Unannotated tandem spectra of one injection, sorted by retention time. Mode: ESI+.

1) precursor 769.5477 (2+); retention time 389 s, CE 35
[1344.6273 10]
[1213.8727 14]
[1037.7709 12]
[785.4714 10]
[761.5349 11]
[613.2328 9]
[498.6693 10]
[397.2471 14]
[385.3705 10]
[362.6680 11]
[345.8186 10]
[341.3419 15]
[221.1389 22]
[199.1250 9]
[177.1122 45]
[173.4585 100]
[133.0858 97]
[131.0699 10]

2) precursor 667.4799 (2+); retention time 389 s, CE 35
[1029.7861 10]
[667.4786 13]
[656.6143 9]
[626.5000 10]
[357.3378 11]
[306.5389 9]
[282.7421 7]
[237.8677 8]
[231.1638 8]
[221.1384 21]
[219.7729 7]
[178.6398 7]
[177.1120 34]
[173.4606 100]
[172.0722 7]
[143.0733 7]
[140.5287 7]
[133.0858 77]

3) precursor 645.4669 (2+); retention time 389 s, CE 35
[701.9435 17]
[673.7825 18]
[657.2554 19]
[642.5393 17]
[597.6871 16]
[349.7082 15]
[237.6233 15]
[202.5752 14]
[177.1120 29]
[173.4636 100]
[173.4544 21]
[147.3810 15]
[147.3694 17]
[147.3595 52]
[147.3501 19]
[147.3409 17]
[147.3306 15]
[133.0859 72]

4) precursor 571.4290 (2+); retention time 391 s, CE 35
[629.5286 10]
[573.4913 54]
[573.4392 10]
[573.3649 15]
[563.9215 9]
[556.4427 8]
[555.4395 17]
[554.5150 9]
[450.9394 8]
[373.2345 15]
[372.2328 12]
[371.2296 8]
[284.1790 8]
[178.1154 8]
[177.1121 16]
[173.4610 100]
[134.0892 13]
[133.0859 56]

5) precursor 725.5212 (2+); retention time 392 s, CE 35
[1305.1876 12]
[727.0294 12]
[718.5117 12]
[667.4869 73]
[625.3919 28]
[564.4767 27]
[543.4942 76]
[542.4915 13]
[525.4667 16]
[487.4502 12]
[221.6407 14]
[221.1382 26]
[178.1151 13]
[177.1121 45]
[173.4679 18]
[173.4582 100]
[134.0892 15]
[133.0858 77]

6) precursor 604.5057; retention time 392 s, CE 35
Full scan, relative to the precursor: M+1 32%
[604.5049 100]
[600.4258 1]
[592.8196 1]
[586.4930 3]
[559.6033 1]
[540.5551 2]
[404.7860 1]
[380.1105 1]
[379.1890 1]
[310.9830 1]
[285.7745 1]
[247.1640 1]
[232.8136 1]
[207.1013 1]
[177.1269 1]
[102.0659 1]
[87.0441 2]
[80.8945 1]

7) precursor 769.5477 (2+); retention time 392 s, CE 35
[1301.9271 12]
[1256.8907 10]
[1212.8810 8]
[1005.6274 8]
[769.5461 24]
[761.5323 10]
[761.0342 8]
[385.3687 9]
[341.3423 16]
[309.1900 13]
[243.1520 11]
[221.1381 24]
[199.1255 8]
[177.1121 56]
[173.4673 22]
[173.4573 57]
[133.0858 100]
[131.0701 9]

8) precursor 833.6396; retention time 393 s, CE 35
[833.6378 100]
[816.6160 48]
[779.3142 41]
[761.7866 34]
[694.3480 37]
[359.3862 33]
[278.0075 31]
[271.9687 35]
[226.2493 26]
[222.1474 31]
[133.0857 51]
[89.0596 68]

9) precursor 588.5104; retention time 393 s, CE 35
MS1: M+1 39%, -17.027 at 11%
[588.5101 100]
[570.4994 2]

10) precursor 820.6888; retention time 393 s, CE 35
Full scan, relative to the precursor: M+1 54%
[775.6307 41]
[747.6363 19]
[662.5467 58]
[644.5355 8]
[634.5527 5]
[616.5410 8]
[549.4625 19]
[548.4782 9]
[531.4525 64]
[503.4578 38]
[427.2913 7]
[390.3752 5]
[358.2709 16]
[245.1861 100]
[227.1755 13]
[200.1647 6]
[199.1805 15]
[132.1018 4]

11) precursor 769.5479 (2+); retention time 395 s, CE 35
[1345.9554 10]
[1301.9391 9]
[1168.8496 9]
[769.5473 13]
[761.5347 11]
[441.2690 8]
[385.3693 9]
[353.2171 12]
[341.3407 18]
[243.1510 10]
[221.1384 27]
[199.1254 18]
[177.1121 43]
[175.0962 8]
[173.4671 10]
[173.4581 47]
[133.0858 100]
[131.0702 9]

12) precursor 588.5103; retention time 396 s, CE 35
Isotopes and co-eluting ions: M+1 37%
[588.5101 100]
[570.4996 2]

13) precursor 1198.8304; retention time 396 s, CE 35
[1144.8422 47]
[856.9968 46]
[734.4261 55]
[732.3024 59]
[678.3636 56]
[677.3579 61]
[622.2958 46]
[621.2962 82]
[599.6154 43]
[566.2355 47]
[565.2318 90]
[564.2305 61]
[319.2265 44]
[295.7770 37]
[245.1380 36]
[220.1776 100]
[219.1740 85]
[163.1116 63]

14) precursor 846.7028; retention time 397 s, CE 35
[801.6487 44]
[773.6531 29]
[688.5615 79]
[670.5527 15]
[660.5688 16]
[575.4758 39]
[557.4677 70]
[529.4728 94]
[404.0342 15]
[265.7078 15]
[245.1860 100]
[204.1475 13]
[200.1642 13]
[199.1805 17]
[182.8851 12]
[129.0087 10]
[116.9105 9]

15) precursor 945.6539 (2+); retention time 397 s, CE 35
[1558.9851 32]
[917.3875 29]
[847.0505 29]
[819.2484 26]
[807.9247 26]
[452.7625 27]
[326.3473 27]
[264.2491 29]
[254.2138 25]
[252.5979 27]
[177.1118 35]
[173.4653 100]
[173.4560 89]

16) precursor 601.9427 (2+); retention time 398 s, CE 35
[691.1298 7]
[661.5021 7]
[585.4462 9]
[462.8894 6]
[284.2189 7]
[221.1378 10]
[196.7367 6]
[177.1120 23]
[175.2076 6]
[173.4624 100]
[173.2052 6]
[170.1666 5]
[168.9821 5]
[161.0949 6]
[133.0858 37]
[123.1837 5]
[122.4701 5]
[122.2880 6]

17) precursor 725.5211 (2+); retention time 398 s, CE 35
[1212.8669 9]
[1037.7756 7]
[1036.7666 10]
[725.5159 12]
[696.4508 6]
[593.6321 7]
[415.8916 6]
[385.3694 11]
[353.2162 7]
[341.3420 11]
[229.6516 12]
[221.1383 28]
[199.1253 12]
[177.1121 52]
[175.0967 8]
[173.4624 72]
[133.0858 100]
[131.0702 8]

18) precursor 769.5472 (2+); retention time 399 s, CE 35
[1256.9047 13]
[1213.8843 10]
[1080.8007 9]
[872.5377 9]
[769.5461 23]
[761.5347 18]
[761.0319 10]
[649.4353 10]
[648.4261 11]
[385.3696 12]
[353.2172 10]
[341.3424 15]
[221.1384 28]
[199.1250 12]
[177.1120 48]
[173.4609 88]
[133.0857 100]
[131.0701 11]

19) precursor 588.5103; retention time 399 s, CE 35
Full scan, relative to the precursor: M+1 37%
[588.5098 100]
[570.4997 2]

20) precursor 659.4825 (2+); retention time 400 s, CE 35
[661.6406 6]
[661.5685 52]
[661.4837 5]
[652.1765 3]
[643.5173 11]
[601.4775 5]
[600.4736 7]
[520.5089 100]
[502.4988 49]
[493.8703 3]
[363.8321 3]
[347.8396 3]
[282.2782 3]
[280.2634 12]
[264.2684 36]
[173.4669 8]
[173.4572 19]
[133.0862 4]

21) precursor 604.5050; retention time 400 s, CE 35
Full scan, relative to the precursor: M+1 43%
[604.5049 100]
[586.4949 2]
[493.2668 2]
[465.0832 1]
[460.1696 1]
[334.7176 1]
[310.3354 1]
[207.1013 2]
[158.9386 1]
[121.0644 1]
[106.0911 1]
[100.0285 1]
[75.0536 1]

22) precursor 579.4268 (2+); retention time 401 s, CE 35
[1101.3820 14]
[1009.7372 14]
[697.4406 24]
[685.4493 16]
[571.4138 14]
[503.1084 15]
[450.2721 16]
[357.1820 14]
[309.3194 13]
[221.6406 19]
[221.1388 25]
[177.1121 61]
[173.4671 23]
[173.4580 100]
[134.0891 19]
[133.0858 100]
[131.0703 13]
[117.0907 15]

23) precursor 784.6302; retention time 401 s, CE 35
[782.7148 8]
[755.7982 9]
[669.4754 9]
[531.4760 16]
[530.7836 7]
[426.2356 8]
[376.4398 7]
[294.3096 7]
[268.2722 7]
[184.0733 100]
[102.9700 4]
[92.9760 4]
[89.0595 4]
[86.0965 8]

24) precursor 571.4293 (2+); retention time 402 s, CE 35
[573.5333 39]
[573.4404 20]
[573.3599 34]
[555.4382 34]
[484.7589 21]
[429.2671 28]
[373.2347 26]
[372.2323 24]
[342.3446 19]
[221.1386 22]
[177.1120 83]
[173.4580 97]
[147.3700 19]
[147.3599 52]
[147.3501 29]
[134.0890 24]
[133.0857 100]
[117.0907 19]

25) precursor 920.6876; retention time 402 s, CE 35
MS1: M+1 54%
[754.7130 61]
[611.4423 56]
[485.2736 58]
[422.6844 58]
[208.0588 51]
[133.0860 100]
[97.9952 28]

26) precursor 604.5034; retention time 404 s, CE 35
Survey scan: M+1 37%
[604.5050 100]
[544.4745 2]
[177.1273 1]
[160.8268 1]
[149.9603 1]
[129.9573 1]
[107.1081 1]
[103.1267 1]
[89.0597 1]

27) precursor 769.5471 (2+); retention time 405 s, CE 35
[1213.8824 12]
[1037.7832 10]
[931.5433 9]
[769.5474 23]
[761.5350 16]
[397.2433 10]
[385.3679 18]
[341.3421 13]
[309.1922 9]
[298.8536 8]
[265.1641 8]
[221.1382 33]
[216.4572 8]
[177.1122 46]
[175.0964 8]
[173.4612 100]
[161.9393 7]
[133.0858 94]

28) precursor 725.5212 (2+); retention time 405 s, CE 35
[1183.5293 11]
[1168.8556 11]
[1092.5560 9]
[1004.6241 9]
[960.0654 9]
[947.5349 9]
[428.4787 9]
[353.2159 12]
[341.3418 15]
[221.1378 30]
[215.6644 11]
[177.1121 48]
[173.4602 59]
[147.3713 9]
[147.3625 24]
[147.3530 16]
[147.3424 13]
[133.0858 100]

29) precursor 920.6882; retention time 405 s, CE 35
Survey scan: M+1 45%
[395.1411 48]
[381.4692 51]
[307.9072 50]
[237.0930 48]
[151.0293 37]
[139.1669 38]
[133.8685 36]
[133.0861 100]

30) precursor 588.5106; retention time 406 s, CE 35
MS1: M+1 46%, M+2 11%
[588.5100 100]
[570.4995 2]

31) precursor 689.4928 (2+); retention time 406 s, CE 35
[549.4877 100]
[177.1120 2]
[133.0857 5]

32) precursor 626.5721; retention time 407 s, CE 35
[600.5395 53]
[451.4015 43]
[415.1342 38]
[296.8615 39]
[283.2627 89]
[265.0042 48]
[216.7944 43]
[215.7587 34]
[177.1122 58]
[143.1126 34]
[133.0858 100]
[109.9185 39]
[89.0597 68]

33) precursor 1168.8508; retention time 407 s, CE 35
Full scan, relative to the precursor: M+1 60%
[763.5683 76]
[748.1223 72]
[617.9150 89]
[464.7238 61]
[271.0375 65]
[266.9019 63]
[262.7655 64]
[177.1130 62]
[138.1038 55]
[133.0856 100]
[133.0177 56]
[131.8799 48]

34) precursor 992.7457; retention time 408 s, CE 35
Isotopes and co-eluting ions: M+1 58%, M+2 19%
[886.9041 25]
[424.2212 23]
[382.3135 28]
[344.0662 21]
[264.8591 24]
[221.1382 23]
[194.2222 21]
[177.1116 30]
[133.1304 18]
[133.0857 100]
[131.9463 18]
[102.8689 15]

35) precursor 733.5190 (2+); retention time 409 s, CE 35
[1126.0469 7]
[1048.8860 8]
[923.7032 8]
[748.0145 8]
[735.4754 9]
[735.0259 11]
[413.2048 7]
[382.2695 7]
[285.4930 7]
[258.4257 6]
[240.4616 7]
[225.1914 6]
[199.1256 7]
[197.1403 6]
[183.8500 7]
[177.1122 19]
[173.4601 100]
[133.0857 28]

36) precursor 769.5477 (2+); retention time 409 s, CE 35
[1482.5747 8]
[1300.9310 9]
[769.5471 17]
[654.6970 9]
[641.8131 7]
[385.3679 11]
[353.2163 8]
[309.1904 8]
[251.6642 8]
[229.6514 11]
[221.1379 24]
[199.1254 9]
[177.1121 40]
[173.4675 22]
[173.4580 100]
[134.0894 9]
[133.0858 85]
[131.0702 8]

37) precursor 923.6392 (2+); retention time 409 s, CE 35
[1546.1144 24]
[985.6044 23]
[612.3021 22]
[536.4868 28]
[503.7413 25]
[411.8266 19]
[369.7841 20]
[289.5399 21]
[255.9600 21]
[246.7163 18]
[186.5484 17]
[177.1120 28]
[176.4879 17]
[173.4664 56]
[173.4568 100]
[168.7413 19]
[165.1398 17]
[158.0225 16]

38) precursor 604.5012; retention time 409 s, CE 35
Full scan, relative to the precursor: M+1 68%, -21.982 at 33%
[604.5050 100]
[587.4419 2]
[586.4913 4]
[559.4395 2]
[499.8378 1]
[478.7151 2]
[475.3166 3]
[342.7166 2]
[330.7692 2]
[324.7656 1]
[263.1625 2]
[177.1275 2]
[89.0595 2]
[83.9712 1]

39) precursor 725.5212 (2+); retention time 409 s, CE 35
[1212.8721 13]
[872.5391 12]
[828.5141 10]
[725.5228 21]
[460.0370 9]
[429.1046 11]
[341.3421 21]
[329.0722 10]
[287.5920 8]
[265.1639 14]
[243.1509 10]
[221.1381 19]
[212.4305 8]
[205.9218 9]
[177.1120 72]
[173.4610 100]
[134.0894 8]
[133.0857 100]

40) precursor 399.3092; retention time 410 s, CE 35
[399.3089 100]
[296.2952 23]
[137.8794 14]
[129.0546 25]

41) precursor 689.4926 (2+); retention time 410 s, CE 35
[575.5031 2]
[549.4877 100]
[177.1119 3]
[173.4594 4]
[133.0857 7]

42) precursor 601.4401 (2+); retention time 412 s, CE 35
[1009.7407 11]
[784.4882 11]
[585.4484 16]
[549.1679 11]
[526.1191 10]
[417.2604 20]
[313.3101 12]
[309.1920 11]
[283.1745 12]
[221.1384 24]
[178.1158 10]
[177.1121 64]
[175.0961 9]
[173.4636 93]
[173.4542 21]
[134.0892 14]
[133.0858 100]
[117.0908 14]

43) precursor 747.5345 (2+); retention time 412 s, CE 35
[1282.4965 12]
[749.5397 34]
[556.4737 12]
[441.8660 11]
[386.3717 13]
[344.4256 12]
[317.9394 12]
[230.2516 12]
[222.1413 13]
[221.1376 18]
[177.1120 40]
[173.4582 66]
[147.3716 18]
[147.3616 30]
[147.3525 22]
[147.3426 14]
[133.0858 100]
[131.0697 12]

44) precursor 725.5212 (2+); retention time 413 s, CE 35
[1301.9354 8]
[1257.9021 7]
[1125.8281 9]
[1049.6456 8]
[1037.7694 9]
[961.5976 11]
[718.0107 13]
[717.5097 10]
[385.3665 10]
[341.3415 9]
[283.1755 8]
[229.6509 7]
[221.1385 27]
[177.1120 49]
[175.0963 8]
[173.4582 50]
[134.0892 11]
[133.0858 100]

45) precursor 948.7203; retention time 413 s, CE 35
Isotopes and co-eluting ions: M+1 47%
[932.6926 67]
[878.0654 38]
[761.9426 37]
[647.5061 34]
[358.1424 29]
[206.1322 29]
[175.0960 32]
[133.0858 100]
[115.9705 22]

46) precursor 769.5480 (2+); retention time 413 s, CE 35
[1300.9231 10]
[1092.6725 9]
[960.5921 9]
[769.5494 24]
[761.5360 17]
[761.0326 9]
[660.4540 13]
[385.3685 11]
[355.7922 8]
[341.3421 22]
[309.1904 11]
[283.1747 7]
[243.1510 8]
[221.1385 27]
[177.1122 55]
[173.4594 54]
[133.0858 100]
[131.0700 8]

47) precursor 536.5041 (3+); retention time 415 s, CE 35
[519.1388 6]
[518.4930 58]
[503.1082 12]
[500.4825 9]
[415.0373 12]
[359.0291 6]
[344.9766 8]
[300.0615 3]
[299.0617 58]
[280.2634 13]
[264.2685 8]
[262.2529 100]
[250.2529 8]
[239.0952 4]
[173.4656 4]
[173.4560 4]
[167.0554 8]
[149.0447 4]

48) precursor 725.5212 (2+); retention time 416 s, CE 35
[1382.2185 15]
[1004.6200 23]
[949.6406 14]
[938.1666 15]
[817.1630 15]
[586.4355 16]
[411.8315 14]
[385.3697 19]
[341.3409 19]
[265.1644 15]
[246.0434 14]
[221.1386 19]
[198.2625 13]
[177.1120 61]
[173.4657 96]
[173.4560 94]
[170.4451 14]
[133.0858 100]

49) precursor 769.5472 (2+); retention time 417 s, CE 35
[1257.9152 10]
[1125.8280 11]
[1048.6476 10]
[1036.7821 9]
[1004.6207 20]
[769.5446 21]
[761.5365 18]
[690.1191 9]
[390.4414 9]
[385.3670 9]
[378.3082 8]
[341.3412 19]
[309.1903 10]
[221.1384 18]
[177.1121 47]
[173.4679 12]
[173.4585 89]
[133.0857 100]

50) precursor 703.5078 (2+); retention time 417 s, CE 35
[705.5884 7]
[705.5001 8]
[698.3346 6]
[687.5172 9]
[625.6435 6]
[408.7963 6]
[385.3682 7]
[347.7809 6]
[306.8419 6]
[283.1751 7]
[243.1502 6]
[221.1379 7]
[184.0732 100]
[177.1118 16]
[173.4648 37]
[173.4551 22]
[134.0892 9]
[133.0858 53]

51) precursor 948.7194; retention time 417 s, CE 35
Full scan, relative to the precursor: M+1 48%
[932.6898 75]
[651.3457 37]
[591.4229 35]
[488.3300 42]
[474.2460 36]
[467.4733 36]
[423.9050 37]
[395.0996 37]
[364.7123 33]
[333.3810 37]
[319.1337 31]
[238.1771 36]
[207.1926 33]
[168.9574 34]
[152.8806 29]
[134.1498 30]
[134.0891 28]
[133.0855 100]

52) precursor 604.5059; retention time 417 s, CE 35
[604.5052 100]
[500.2926 2]
[411.7680 2]
[177.1270 2]
[132.1052 1]
[99.8562 2]

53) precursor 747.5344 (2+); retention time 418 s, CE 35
[1175.0177 11]
[980.8853 9]
[749.6188 17]
[749.5436 21]
[731.5441 15]
[623.7183 10]
[619.3637 11]
[553.2518 11]
[405.2929 21]
[377.2962 11]
[231.1273 9]
[199.1247 9]
[184.0733 22]
[177.1120 47]
[173.4677 20]
[173.4580 92]
[134.0890 18]
[133.0858 100]

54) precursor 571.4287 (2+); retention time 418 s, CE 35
[573.4312 17]
[573.3651 53]
[555.4371 72]
[378.8438 15]
[373.2334 34]
[372.2319 23]
[371.2318 19]
[327.2016 16]
[311.5043 15]
[221.1385 16]
[177.1120 42]
[173.4614 95]
[147.3821 18]
[147.3620 29]
[147.3521 36]
[147.3430 17]
[134.0895 27]
[133.0858 100]

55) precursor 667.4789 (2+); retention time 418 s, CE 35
[985.4357 14]
[865.3522 13]
[692.9702 15]
[669.4202 34]
[632.5062 14]
[438.4637 11]
[436.8998 12]
[404.1211 12]
[281.4483 11]
[259.1689 13]
[216.7385 12]
[211.8486 12]
[186.2653 12]
[177.1120 39]
[173.4665 51]
[173.4571 100]
[164.5302 12]
[133.0858 65]

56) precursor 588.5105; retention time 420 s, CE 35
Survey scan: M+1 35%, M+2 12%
[588.5103 100]
[570.4995 2]
[95.0853 1]

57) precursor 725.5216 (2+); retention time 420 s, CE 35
[1258.9076 18]
[1214.8790 12]
[727.0238 19]
[617.6130 12]
[515.4826 38]
[357.8051 10]
[342.3447 14]
[336.2200 12]
[230.7317 10]
[224.6651 10]
[221.1392 13]
[203.3061 11]
[199.1258 10]
[178.1151 13]
[177.1120 30]
[173.4621 100]
[134.0891 18]
[133.0859 67]

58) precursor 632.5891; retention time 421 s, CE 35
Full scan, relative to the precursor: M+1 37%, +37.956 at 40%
[632.5884 47]
[515.5302 100]
[502.5074 3]
[488.0047 3]
[427.3573 2]
[351.3071 2]
[306.9279 3]
[305.2952 23]
[157.0661 3]
[133.0859 3]
[122.8433 3]
[89.0596 3]

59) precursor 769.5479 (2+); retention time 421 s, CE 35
[1301.9182 10]
[1256.8990 12]
[1212.8752 11]
[1136.6818 8]
[960.5873 7]
[917.5698 8]
[769.5455 20]
[385.3694 15]
[341.3425 25]
[283.1755 11]
[221.1383 31]
[207.6384 8]
[199.1259 11]
[177.1121 43]
[175.0966 10]
[173.4621 51]
[133.0858 100]
[131.0703 8]

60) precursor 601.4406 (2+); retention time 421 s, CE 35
[844.1182 7]
[603.5809 20]
[593.9271 9]
[585.4494 12]
[564.7124 7]
[417.2606 8]
[416.2585 7]
[350.3440 9]
[314.1871 8]
[283.1737 7]
[267.7074 7]
[262.9236 7]
[221.1386 10]
[217.1062 7]
[206.5817 7]
[177.1122 16]
[173.4599 100]
[133.0858 44]

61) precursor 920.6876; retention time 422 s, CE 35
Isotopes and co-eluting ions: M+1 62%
[456.7715 51]
[388.4587 56]
[286.8995 49]
[246.7259 46]
[177.1124 82]
[148.1721 41]
[138.9548 40]
[133.0857 100]
[128.0578 39]
[120.9559 32]
[94.9154 27]

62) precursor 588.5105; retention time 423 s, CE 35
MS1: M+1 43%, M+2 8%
[588.5099 100]
[570.4963 2]
[95.0854 1]

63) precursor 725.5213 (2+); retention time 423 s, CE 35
[1082.7972 20]
[727.5163 12]
[670.6868 12]
[590.8227 12]
[445.9303 11]
[357.2684 11]
[297.9493 10]
[283.1762 13]
[265.1638 12]
[244.1552 13]
[221.1390 16]
[208.1403 11]
[177.1122 38]
[175.0967 11]
[173.4661 59]
[173.4563 73]
[134.0892 15]
[133.0858 100]

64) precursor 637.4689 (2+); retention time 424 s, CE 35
[1264.6099 21]
[809.7640 19]
[639.6227 24]
[639.5682 29]
[299.0611 18]
[269.0563 16]
[262.1583 15]
[240.7222 16]
[239.4720 18]
[208.4707 19]
[173.4635 100]
[147.4129 14]
[147.3757 29]
[147.3652 26]
[147.3551 48]
[147.3452 18]
[147.3360 17]
[133.0859 55]

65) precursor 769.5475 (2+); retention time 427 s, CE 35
[1257.9069 9]
[1212.8716 11]
[1080.7975 11]
[916.5674 9]
[761.5358 13]
[397.2434 9]
[385.3688 17]
[353.2183 10]
[341.3423 14]
[265.1655 9]
[221.1384 24]
[199.1256 13]
[184.0732 25]
[177.1122 51]
[175.0963 9]
[173.4679 12]
[173.4586 61]
[133.0858 100]

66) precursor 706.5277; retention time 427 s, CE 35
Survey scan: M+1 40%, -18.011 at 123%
[706.5327 94]
[565.5150 3]
[310.3136 3]
[282.2816 3]
[184.0747 4]
[180.0893 5]
[166.0736 100]
[149.0469 5]

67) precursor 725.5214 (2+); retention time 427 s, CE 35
[1214.8755 8]
[718.0139 8]
[717.5125 10]
[445.2689 9]
[397.2441 11]
[385.3718 10]
[382.7605 8]
[342.3457 7]
[341.3417 16]
[309.1906 8]
[221.1385 19]
[177.1123 42]
[175.0966 9]
[173.4649 39]
[173.4554 26]
[134.0891 13]
[133.0858 100]
[131.0702 10]

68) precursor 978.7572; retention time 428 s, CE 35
[978.7527 100]
[912.5171 30]
[723.7397 36]
[664.1302 31]
[656.3895 30]
[575.4001 30]
[536.4882 31]
[515.3184 87]
[508.9860 31]
[233.9104 27]
[218.0682 28]
[209.8515 24]
[120.0807 45]
[112.9978 17]
[107.8533 19]
[99.9260 16]

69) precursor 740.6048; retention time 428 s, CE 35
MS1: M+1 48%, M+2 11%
[627.4982 29]
[609.4877 6]
[595.4724 6]
[571.4728 16]
[553.4617 29]
[529.4620 20]
[525.4671 4]
[511.4513 21]
[505.4625 4]
[501.4678 5]
[487.4518 100]
[383.3319 5]
[177.0910 3]
[165.0908 5]
[155.0701 11]
[151.0753 16]
[99.0440 4]
[89.0596 3]

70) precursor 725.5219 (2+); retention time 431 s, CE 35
[960.5983 8]
[828.5161 8]
[725.5197 14]
[717.5071 18]
[717.0084 13]
[563.5160 9]
[385.3693 13]
[353.2166 8]
[341.3416 14]
[309.1902 8]
[221.1387 23]
[199.1255 9]
[177.1122 50]
[173.4638 21]
[147.3648 9]
[147.3541 10]
[133.0858 100]
[131.0703 8]

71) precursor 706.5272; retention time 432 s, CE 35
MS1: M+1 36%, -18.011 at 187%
[706.5325 98]
[310.3129 7]
[282.2814 11]
[184.0746 10]
[180.0894 10]
[166.0736 100]
[149.0469 6]
[123.1174 2]
[103.1125 2]

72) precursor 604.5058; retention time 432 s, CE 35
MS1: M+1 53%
[604.5040 100]
[586.4918 3]
[544.4711 1]
[366.3576 1]
[322.6553 1]
[321.9833 1]
[203.2601 1]
[177.1272 2]
[140.8453 1]
[117.8878 1]
[89.0594 1]
[75.9403 1]

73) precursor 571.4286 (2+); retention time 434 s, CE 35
[759.9236 14]
[653.1930 15]
[597.8573 13]
[573.3632 48]
[555.4374 48]
[373.2333 26]
[372.2325 14]
[371.2295 20]
[221.1381 21]
[178.1151 20]
[177.1122 51]
[173.4617 85]
[147.3732 18]
[147.3632 21]
[147.3532 34]
[147.3434 16]
[134.0891 26]
[133.0858 100]

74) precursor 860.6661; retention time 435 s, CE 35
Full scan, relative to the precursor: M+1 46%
[844.6452 6]
[822.5932 5]
[689.6786 5]
[346.2718 4]
[184.0734 100]
[177.1122 5]
[140.0448 4]
[133.0859 12]
[129.1466 3]
[124.9999 5]
[121.9224 3]
[98.9842 3]
[96.0099 2]
[92.9316 2]

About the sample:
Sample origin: Homo sapiens
Mass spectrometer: Obitrap ID-X Tribrid
Study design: Human tibial bone from four body donors was sampled fresh and again after skeletonisation outdoors at several post-mortem intervals. Metabolomics and lipidomics were run to find markers that separate fresh from decomposed bone and estimate the post-mortem interval.
Decomposition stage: Skeletonised
Method: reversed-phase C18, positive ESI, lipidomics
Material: tibial bone
Time: 834 days post-mortem
Clinical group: deceased body donor
Project: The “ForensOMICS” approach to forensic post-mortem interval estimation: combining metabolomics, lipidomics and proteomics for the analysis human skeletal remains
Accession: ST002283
